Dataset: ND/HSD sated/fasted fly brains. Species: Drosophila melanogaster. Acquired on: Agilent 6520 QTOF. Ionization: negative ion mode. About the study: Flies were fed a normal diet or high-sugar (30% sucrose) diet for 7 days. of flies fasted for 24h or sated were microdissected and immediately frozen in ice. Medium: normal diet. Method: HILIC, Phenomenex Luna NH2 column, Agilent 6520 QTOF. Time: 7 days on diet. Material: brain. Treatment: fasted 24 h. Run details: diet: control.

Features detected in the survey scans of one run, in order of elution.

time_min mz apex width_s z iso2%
25.27 637.785 1.2e3 109 - -
25.27 252.924 1.2e3 11 - -
25.27 276.930 9.0e2 25 - -
25.27 312.981 8.8e2 21 - -
25.27 313.896 8.2e2 5 - -
25.27 287.909 7.0e2 4 - -
25.27 211.918 6.7e2 27 - -
25.29 253.020 1.1e3 52 - -
25.29 254.952 9.2e2 11 - -
25.30 330.904 1.7e3 29 1 -
25.30 314.889 1.2e3 7 - -
25.30 356.989 7.1e2 8 - -
25.30 291.082 6.9e2 7 - -
25.32 390.862 7.8e2 12 - -
25.32 378.992 7.4e2 13 - -
25.32 276.878 6.8e2 13 - -
25.34 983.992 7.9e2 11 - -
25.35 233.039 8.9e2 10 - -
25.35 285.098 7.2e2 39 - -
25.37 581.813 9.1e2 63 - -
25.37 672.757 7.9e2 10 - -
25.37 291.089 7.5e2 14 - -
25.39 332.890 1.0e3 15 - -
25.39 295.891 7.6e2 26 - -
25.39 317.891 7.2e2 6 - -
25.40 413.825 1.6e3 7 - -
25.40 364.889 1.1e3 66 - -
25.40 761.766 1.0e3 143 - -
25.42 212.916 9.8e2 7 - -
25.42 864.738 7.9e2 92 - -
25.42 559.806 7.0e2 30 - -
25.44 272.881 1.3e3 59 - -
25.44 337.066 9.2e2 19 - -
25.45 276.880 8.5e2 24 - -
25.45 716.758 8.3e2 50 - -
25.45 233.060 7.3e2 27 - -
25.47 478.838 8.8e2 42 - -
25.47 459.828 7.1e2 34 - -
25.49 374.854 1.4e3 87 - -
25.49 295.885 1.1e3 33 - -
